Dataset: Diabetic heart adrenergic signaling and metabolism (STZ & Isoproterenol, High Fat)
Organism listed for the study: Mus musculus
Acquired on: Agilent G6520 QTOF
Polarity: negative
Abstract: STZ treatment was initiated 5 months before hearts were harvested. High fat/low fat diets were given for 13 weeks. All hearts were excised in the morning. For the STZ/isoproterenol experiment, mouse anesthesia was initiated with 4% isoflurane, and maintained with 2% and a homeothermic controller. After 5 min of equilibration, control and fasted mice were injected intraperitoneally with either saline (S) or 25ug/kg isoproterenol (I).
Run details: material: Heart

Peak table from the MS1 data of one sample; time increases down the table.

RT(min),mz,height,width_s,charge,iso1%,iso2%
22.44,463.268,7.5e2,8,-,-,-
22.44,299.820,6.6e2,25,-,-,-
22.47,255.234,1.0e3,71,-,-,-
22.47,116.929,1.0e3,8,-,-,-
22.47,503.280,7.7e2,21,-,-,-
22.47,152.938,6.6e2,60,-,-,-
22.49,141.018,8.0e2,20,-,-,-
22.50,176.910,8.1e2,5,-,-,-
22.50,518.853,5.7e2,19,-,-,-
22.52,316.884,8.4e2,32,-,-,-
22.52,313.907,8.0e2,33,-,-,-
22.52,434.292,6.0e2,16,-,-,-
22.54,397.867,1.2e3,29,-,-,-
22.54,297.823,8.7e2,45,-,-,-
22.54,195.907,8.6e2,17,-,-,-
22.57,489.280,1.1e3,7,-,-,-
22.57,188.939,6.7e2,11,-,-,-
22.57,176.978,6.6e2,17,-,-,-
22.59,318.889,8.8e2,8,-,-,-
22.59,235.925,6.7e2,16,-,-,-
22.60,311.907,1.1e3,42,-,-,-
22.60,290.908,7.6e2,10,-,-,-
22.60,216.916,7.1e2,49,-,-,-
22.64,268.902,9.0e2,22,-,-,-
22.65,365.891,8.2e2,45,-,-,-
22.65,211.932,5.7e2,40,-,-,-
22.67,447.274,6.3e2,9,-,-,-
22.69,299.822,5.6e2,18,-,-,-
22.70,477.271,6.8e2,18,-,-,-
22.72,255.230,9.3e2,8,-,-,-
22.72,318.885,8.9e2,11,-,-,-
22.72,358.879,8.1e2,24,-,-,-
22.72,500.839,6.5e2,34,-,-,-
22.74,489.277,8.5e2,86,-,-,-
22.74,209.937,8.0e2,11,-,-,-
22.75,463.269,7.8e2,46,-,-,-
22.77,379.913,5.7e2,17,-,-,-
22.79,195.910,5.8e2,11,-,-,-
22.79,423.277,5.8e2,24,-,-,-
22.80,294.890,1.2e3,48,-,-,-
22.80,235.923,6.6e2,44,-,-,-
22.80,365.894,5.6e2,16,-,-,-
22.82,138.937,9.5e2,19,-,-,-
22.84,460.871,6.3e2,9,-,-,-
22.84,693.970,5.7e2,34,-,-,-
22.85,255.233,1.1e3,44,-,-,-
22.85,384.900,8.0e2,9,-,-,-
22.85,603.961,7.0e2,11,-,-,-
22.87,480.889,1.2e3,8,-,-,-
22.87,382.899,8.9e2,13,-,-,-
22.89,313.911,7.7e2,20,-,-,-
22.89,332.914,6.8e2,16,-,-,-
22.89,447.273,5.9e2,15,-,-,-
22.90,938.994,8.5e2,71,-,-,-
22.90,141.017,5.6e2,13,-,-,-
22.94,325.016,6.0e2,30,-,-,-
22.94,423.273,6.0e2,7,-,-,-
22.95,176.981,5.6e2,5,-,-,-
22.97,273.883,1.0e3,86,-,-,-
22.97,275.106,6.8e2,28,-,-,-
23.00,176.896,8.0e2,6,-,-,-
23.02,380.904,1.0e3,73,-,-,-
23.03,290.901,7.6e2,23,-,-,-
23.05,370.871,9.7e2,17,-,-,-
23.05,297.824,7.8e2,40,-,-,-
23.05,316.882,7.2e2,25,-,-,-
23.08,332.910,7.7e2,8,-,-,-
23.08,518.850,6.3e2,12,-,-,-
23.10,318.886,1.1e3,50,-,-,-
23.10,365.890,8.0e2,14,-,-,-
23.10,434.297,6.7e2,34,-,-,-
23.12,293.894,1.3e3,16,-,-,-
23.12,215.916,5.6e2,17,-,-,-
23.15,268.903,9.4e2,46,-,-,-
23.17,195.906,6.2e2,17,-,-,-
23.22,174.060,9.1e2,44,-,-,-
23.22,711.941,8.5e2,73,-,-,-
23.27,959.977,8.0e2,94,-,-,-
23.27,215.914,6.7e2,37,-,-,-
23.27,152.940,5.8e2,55,-,-,-
23.28,137.936,7.0e2,79,-,-,-
23.30,116.929,9.8e2,13,-,-,-
23.30,141.016,6.1e2,37,-,-,-
23.32,138.940,9.3e2,147,-,-,-
23.32,1010.003,7.0e2,84,-,-,-
23.33,380.903,8.5e2,25,-,-,-
23.33,198.905,5.6e2,8,-,-,-
23.37,439.876,7.7e2,74,-,-,-
23.38,316.883,8.0e2,8,-,-,-
23.38,447.273,6.2e2,19,-,-,-
23.40,877.949,5.8e2,26,-,-,-
23.42,276.932,8.9e2,23,-,-,-
23.45,275.104,8.3e2,31,-,-,-
23.45,197.958,7.0e2,89,-,-,-
23.45,434.293,6.3e2,19,-,-,-
23.47,314.905,1.3e3,23,-,-,-
23.47,176.046,1.1e3,103,-,-,-
23.47,289.910,9.7e2,40,-,-,-
23.47,176.981,6.6e2,35,-,-,-
23.47,177.040,5.6e2,6,-,-,-
